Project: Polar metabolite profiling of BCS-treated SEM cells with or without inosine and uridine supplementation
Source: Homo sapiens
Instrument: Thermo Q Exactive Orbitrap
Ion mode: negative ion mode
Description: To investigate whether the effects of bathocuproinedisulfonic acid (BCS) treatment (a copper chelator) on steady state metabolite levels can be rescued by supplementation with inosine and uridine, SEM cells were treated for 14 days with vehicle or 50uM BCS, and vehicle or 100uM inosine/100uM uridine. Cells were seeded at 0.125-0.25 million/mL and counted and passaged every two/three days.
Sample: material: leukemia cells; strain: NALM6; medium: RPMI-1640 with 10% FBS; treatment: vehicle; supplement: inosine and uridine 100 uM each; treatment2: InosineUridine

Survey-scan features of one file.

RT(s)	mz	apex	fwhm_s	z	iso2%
115	108.004	8.1e5	5	-	-
115	482.254	5.8e5	6	-	-
115	774.542	5.3e5	13	-	-
116	281.248	1.3e6	23	-	-
116	735.174	1.2e6	19	-	-
116	812.547	7.7e5	26	1	-
116	722.516	6.6e5	28	-	-
116	810.532	6.6e5	22	-	-
116	838.563	4.3e5	10	-	-
116	833.521	4.1e5	12	-	-
117	760.518	1.4e6	23	1	-
117	365.990	9.2e5	9	-	-
117	884.542	9.1e5	15	-	-
117	284.260	6.8e5	24	-	-
117	154.964	6.7e5	15	-	-
117	787.536	6.2e5	14	-	-
117	269.248	6.0e5	11	-	-
117	397.227	6.0e5	11	-	-
117	857.523	5.5e5	16	1	-
117	844.575	4.9e5	9	-	-
118	861.555	1.8e6	21	1	-
118	423.228	1.4e6	5	-	-
118	835.536	1.3e6	21	-	-
118	379.203	1.2e6	6	-	-
118	350.014	1.2e6	7	-	-
118	312.172	1.1e6	21	-	-
118	234.065	1.0e6	10	-	-
118	279.160	9.5e5	19	-	-
118	353.200	8.0e5	13	-	-
118	94.995	4.9e5	8	-	-
118	226.108	4.1e5	17	-	-
119	426.999	1.6e6	21	-	-
119	426.987	1.5e6	17	-	-
119	749.192	1.5e6	20	1	-
119	290.990	1.5e6	23	-	-
119	122.992	1.4e6	11	-	-
119	878.976	1.3e6	17	-	-
119	179.018	1.2e6	10	-	-
119	251.096	1.2e6	21	-	-
119	721.159	1.1e6	11	-	-
119	154.996	1.1e6	10	-	-
119	154.986	8.9e5	18	-	-
119	241.072	7.8e5	9	-	-
119	394.006	6.4e5	26	-	-
119	675.102	5.7e5	18	-	-
119	76.575	4.1e5	13	-	-
121	863.569	1.8e6	21	1	-
121	105.752	1.5e6	21	-	-
121	185.970	1.2e6	19	-	-
121	847.595	1.2e6	51	-	-
121	334.001	9.8e5	13	-	-
121	316.011	9.7e5	11	-	-
121	888.572	9.6e5	23	1	-
121	530.035	9.3e5	21	-	-
121	289.023	7.7e5	19	-	-
121	182.029	7.5e5	16	-	-
121	764.528	7.4e5	29	-	-
121	391.023	6.6e5	8	-	-
121	279.127	6.4e5	19	-	-
121	241.218	6.4e5	24	-	-
121	94.336	5.3e5	19	-	-
121	184.961	4.4e5	21	-	-
121	201.992	4.3e5	8	-	-
121	154.982	4.2e5	16	-	-
122	326.188	1.7e6	22	-	-
122	305.019	1.7e6	14	-	-
122	848.606	1.4e6	21	1	-
122	257.989	1.3e6	22	-	-
122	382.998	1.3e6	16	-	-
122	309.174	1.2e6	22	-	-
122	763.564	1.2e6	29	1	-
122	337.012	1.1e6	17	-	-
122	288.016	7.8e5	14	-	-
122	164.019	7.3e5	16	-	-
122	94.995	5.7e5	8	-	-
123	818.558	1.6e6	19	1	-
123	94.753	1.4e6	21	-	-
123	266.032	1.2e6	15	-	-
123	423.221	1.1e6	8	-	-
123	379.197	1.0e6	8	-	-
123	366.982	9.5e5	14	-	-
123	106.996	9.3e5	8	-	-
123	447.135	8.4e5	11	-	-
123	309.985	8.1e5	11	-	-
123	225.011	7.6e5	21	-	-
123	506.977	7.1e5	13	-	-
123	363.978	6.8e5	22	-	-
123	736.177	6.1e5	22	-	-
123	798.252	5.8e5	23	-	-
123	265.140	4.9e5	11	-	-
123	213.187	3.8e5	7	-	-
124	124.000	1.5e6	18	-	-
124	318.998	1.3e6	19	-	-
124	549.959	7.1e5	6	-	-
124	150.016	7.0e5	17	-	-
124	153.990	6.8e5	13	-	-
124	742.542	6.7e5	32	-	-
124	193.091	6.1e5	19	-	-
124	306.968	5.5e5	17	-	-
124	746.514	4.5e5	33	-	-
125	210.041	1.1e6	10	-	-
125	281.143	9.3e5	15	-	-
125	229.986	8.6e5	18	-	-
125	227.998	5.3e5	15	-	-
126	258.008	1.8e6	23	-	-
126	547.962	1.6e6	11	-	-
126	422.763	1.4e6	8	-	-
126	274.002	1.3e6	18	-	-
126	378.810	1.2e6	15	-	-
126	833.989	9.1e5	17	1	-
126	423.052	8.3e5	9	-	-
126	135.987	8.1e5	19	-	-
126	424.028	7.3e5	7	-	-
126	230.995	5.8e5	10	-	-
126	379.053	5.2e5	9	-	-
126	253.217	4.8e5	26	-	-
128	379.209	7.8e5	15	-	-
128	498.289	6.2e5	16	-	-
128	353.200	5.2e5	9	-	-
128	373.991	4.6e5	7	-	-
128	269.212	3.9e5	8	-	-
129	333.091	1.4e6	20	-	-
129	289.101	7.0e5	10	-	-
129	321.002	5.6e5	24	-	-
129	416.947	4.7e5	17	-	-
129	270.207	3.9e5	9	-	-
129	201.114	3.8e5	22	-	-
129	313.164	3.0e5	11	-	-
130	171.140	1.6e6	17	-	-
130	205.160	1.3e6	20	-	-
130	794.553	4.9e5	24	-	-
130	717.394	4.6e5	15	-	-
131	153.993	9.8e5	6	-	-
131	254.698	6.6e5	11	-	-
131	215.166	3.3e5	11	-	-
132	673.369	6.5e5	9	-	-
132	787.536	3.2e5	14	-	-
133	767.547	8.9e5	29	-	-
133	682.014	8.0e5	15	-	-
133	153.993	7.7e5	11	-	-
133	556.326	3.3e5	11	-	-
133	225.150	2.8e5	13	-	-
134	212.076	1.5e6	16	-	-
134	806.595	4.1e5	13	-	-
134	584.358	3.6e5	9	-	-
134	629.341	3.6e5	14	-	-
134	236.039	3.5e5	9	-	-
134	302.061	2.2e5	9	-	-
136	129.094	1.5e6	11	-	-
136	221.082	7.1e5	20	-	-
136	336.327	5.1e5	20	-	-
136	226.182	4.2e5	17	-	-
136	106.996	3.5e5	7	-	-
136	156.997	2.5e5	9	-	-
136	295.122	2.4e5	14	-	-
137	346.050	4.4e5	17	-	-
137	184.980	2.5e5	15	-	-
138	165.042	8.7e5	14	-	-
138	241.085	5.0e5	6	-	-
138	378.817	2.8e5	13	-	-
138	217.043	2.6e5	5	-	-
138	154.963	2.4e5	8	-	-
138	187.135	2.2e5	11	-	-
139	171.104	1.4e6	13	-	-
139	438.991	9.4e5	37	-	-
139	341.282	6.6e5	9	-	-
139	256.156	3.8e5	7	-	-
139	199.983	3.7e5	17	-	-
139	199.098	3.2e5	16	-	-
139	209.010	3.1e5	11	-	-
139	884.542	3.1e5	5	-	-
139	163.078	3.0e5	5	-	-
139	219.176	2.5e5	6	-	-
139	327.180	2.3e5	21	-	-
140	115.078	1.8e6	7	-	-
140	135.031	1.5e6	21	-	-
140	241.145	1.2e6	7	-	-
140	243.160	7.9e5	6	-	-
140	515.981	4.7e5	13	-	-
140	183.104	4.2e5	7	-	-
140	309.101	4.0e5	7	-	-
140	157.088	4.0e5	9	-	-
140	213.023	2.6e5	13	-	-
140	121.078	2.5e5	14	-	-
140	313.250	2.4e5	8	-	-
141	173.119	8.1e5	9	-	-
141	258.171	5.4e5	15	-	-
141	200.998	3.2e5	24	-	-
141	153.024	2.8e5	10	-	-
141	206.164	1.7e5	10	-	-
141	71.014	1.6e5	7	-	-
142	237.052	8.2e5	11	-	-
142	121.042	8.1e5	18	-	-
142	662.060	6.4e5	11	-	-
142	149.037	4.9e5	20	-	-
142	423.051	3.1e5	7	-	-
142	257.140	2.6e5	15	-	-
142	804.580	2.5e5	26	-	-
142	102.057	2.4e5	14	-	-
142	187.098	2.2e5	40	-	-
